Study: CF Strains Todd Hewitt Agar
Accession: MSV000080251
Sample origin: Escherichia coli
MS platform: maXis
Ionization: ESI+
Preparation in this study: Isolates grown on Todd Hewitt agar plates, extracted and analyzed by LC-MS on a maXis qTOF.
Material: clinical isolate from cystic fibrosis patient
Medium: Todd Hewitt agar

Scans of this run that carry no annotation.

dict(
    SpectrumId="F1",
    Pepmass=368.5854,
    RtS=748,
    ms2=[(108.0101, 100), (164.0712, 94), (312.7830, 91), (241.0695, 90), (177.1453, 85), (222.9140, 82), (151.0702, 81), (101.1045, 78), (184.9679, 78), (225.2146, 78), (338.2012, 78), (95.1257, 75), (333.1884, 75), (93.0812, 72), (365.8017, 72), (171.8946, 71), (235.2303, 69), (285.1153, 66), (197.1511, 65), (213.2133, 60), (366.9701, 60), (198.9997, 59), (239.2115, 57), (249.2604, 57), (283.1813, 56), (138.0703, 54)]
)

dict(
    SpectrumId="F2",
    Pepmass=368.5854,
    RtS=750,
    ms2=[(302.2704, 100), (295.0371, 95), (311.9326, 95), (80.9850, 94), (174.8925, 92), (298.9746, 92), (367.0691, 92), (176.1426, 91), (98.9607, 89), (366.3571, 89), (107.1295, 85), (185.0599, 78), (235.1968, 71), (265.7478, 71), (207.0912, 69), (229.1677, 63), (352.0899, 60), (95.1315, 58), (176.0356, 58), (353.9093, 57), (313.2826, 55), (134.0694, 52), (267.2897, 51), (366.7530, 51)]
)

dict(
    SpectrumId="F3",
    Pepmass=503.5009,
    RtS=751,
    ms2=[(503.5014, 100), (176.1419, 24), (457.4807, 22), (501.5711, 15), (399.4068, 15), (159.0295, 14), (371.3265, 14), (447.4821, 14), (301.9870, 13), (313.3846, 13), (153.1759, 12), (252.9830, 12), (186.1299, 12), (329.2621, 12), (411.4594, 12), (241.2084, 11), (459.4723, 11), (223.1961, 11), (463.3642, 11), (311.3253, 11), (291.3603, 11), (186.9908, 10), (202.2554, 10), (297.1313, 10), (213.1088, 10), (319.9623, 10), (141.1290, 10), (311.2411, 10)]
)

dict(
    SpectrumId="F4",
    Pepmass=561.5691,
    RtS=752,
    ms2=[(561.5705, 100), (559.6234, 43), (559.7623, 42), (523.6229, 16), (558.7273, 14), (559.6878, 13), (420.0992, 13), (96.9632, 12), (537.1057, 12), (117.1431, 12), (515.5504, 11), (184.9677, 11), (91.0145, 10), (376.7473, 10), (559.8192, 10), (391.3416, 10), (459.4865, 10), (516.5466, 10), (199.0923, 9), (558.7589, 9), (343.3657, 9), (403.4044, 9), (523.6841, 9), (129.0726, 8), (295.3175, 8), (558.7088, 8), (559.1233, 8), (475.4867, 8)]
)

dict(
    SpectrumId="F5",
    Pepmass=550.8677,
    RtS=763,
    ms2=[(550.8688, 100), (548.5460, 12), (548.8397, 11), (276.0925, 11), (307.2828, 11), (488.5653, 10), (547.5955, 10), (118.1589, 10), (165.1962, 10), (200.9482, 10), (352.3772, 10), (515.5347, 10), (530.5682, 10), (227.0499, 9), (176.1384, 9), (281.0472, 9), (327.3310, 9), (161.0897, 9), (312.3716, 9), (219.0184, 9), (369.1443, 9), (133.0423, 8), (413.4420, 8), (202.0151, 8), (210.1353, 8), (215.1688, 8), (204.1459, 8), (277.0482, 8)]
)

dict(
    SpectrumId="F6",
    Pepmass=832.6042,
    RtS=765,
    ms2=[(355.2244, 100), (239.1995, 62), (356.2240, 57), (285.1320, 43), (429.2742, 42), (299.1930, 40), (300.1903, 33), (357.2219, 33), (149.1084, 29), (369.2762, 27), (221.1809, 24), (225.1389, 23), (240.2072, 22), (416.2186, 21), (281.1733, 21), (282.1760, 20), (147.1288, 19), (166.1816, 18), (373.2355, 18), (419.1800, 17), (577.3817, 17), (301.1858, 16), (145.1492, 15), (167.1283, 15), (256.0935, 14), (222.1853, 14), (578.3796, 14), (223.1782, 14)]
)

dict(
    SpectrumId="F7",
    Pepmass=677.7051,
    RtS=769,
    ms2=[(677.7064, 100), (315.1293, 18), (525.0910, 17), (427.0846, 16), (133.0428, 16), (483.7471, 15), (365.4214, 15), (518.5594, 15), (135.0658, 14), (161.0998, 14), (453.1233, 14), (133.1478, 14), (565.2568, 14), (643.7123, 14), (541.4876, 14), (321.0052, 13), (217.1713, 13), (337.1415, 13), (439.3510, 13), (551.6119, 13), (591.6191, 13), (631.7045, 12), (217.0161, 12), (221.0535, 12), (505.3463, 12), (675.8629, 12), (145.1515, 12), (244.0485, 12)]
)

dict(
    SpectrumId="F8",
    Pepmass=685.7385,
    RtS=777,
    ms2=[(685.7369, 100), (683.7325, 41), (390.4547, 17), (206.2279, 15), (317.1232, 14), (87.0846, 13), (529.6159, 12), (537.7094, 12), (665.1361, 12), (172.1423, 12), (496.5525, 12), (217.0190, 12), (371.3979, 11), (345.1992, 11), (213.1871, 11), (466.0816, 11), (155.1344, 11), (388.4535, 11), (682.4260, 11), (487.2256, 10), (133.1409, 9), (295.2285, 9), (227.0534, 9), (628.7317, 9), (359.1880, 9), (649.6940, 9), (560.5251, 9), (681.8703, 9)]
)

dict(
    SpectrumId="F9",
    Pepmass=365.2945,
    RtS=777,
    ms2=[(322.2068, 100), (119.8376, 85), (365.2921, 66), (337.4190, 55), (324.3590, 44), (352.4108, 40)]
)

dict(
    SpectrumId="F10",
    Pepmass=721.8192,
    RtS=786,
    ms2=[(685.7302, 100), (193.1888, 12), (663.7324, 11), (286.9815, 10), (135.0704, 10), (608.6571, 10), (227.0513, 10), (365.3719, 10), (551.5668, 9), (313.8493, 9), (526.1165, 9), (169.1242, 8), (145.1467, 8), (678.5150, 8), (87.0804, 8), (229.2458, 8), (423.4515, 8), (664.7645, 8), (683.7043, 8), (607.6580, 8), (719.8132, 7), (394.3975, 7), (467.3831, 7), (497.5055, 7), (718.7581, 7), (353.0373, 7), (464.5289, 7), (496.4918, 7)]
)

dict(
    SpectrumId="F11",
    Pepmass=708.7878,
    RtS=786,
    ms2=[(607.6268, 100), (551.5446, 100), (663.7141, 71), (552.5460, 63), (495.4581, 61), (664.7161, 52), (608.6262, 41), (665.7219, 15), (705.8187, 15), (553.5477, 15), (496.5157, 14), (434.4513, 10), (609.6299, 9), (425.0586, 9), (343.2692, 9), (217.0045, 8), (495.5605, 8), (159.0474, 8), (216.1052, 8), (439.3783, 8), (500.5748, 8), (184.9684, 8), (244.0376, 8), (332.3501, 8), (201.0323, 7), (439.2244, 7), (497.4692, 7), (639.6592, 7)]
)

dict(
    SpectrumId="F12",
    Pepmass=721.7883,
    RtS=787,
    ms2=[(685.7047, 100), (551.5511, 20), (663.7253, 19), (227.0339, 14), (609.6314, 12), (131.0850, 10), (719.8261, 9), (218.9968, 9), (182.9667, 9), (582.0654, 8), (176.0269, 8), (233.2691, 8), (685.8140, 8), (686.7194, 8), (297.1076, 8), (720.0594, 8), (289.2908, 8), (518.1968, 8), (719.7632, 8), (252.9753, 7), (331.3323, 7), (523.0329, 7), (391.0858, 7), (363.0736, 7), (204.7708, 7), (227.0853, 7), (244.0362, 7), (589.2060, 7)]
)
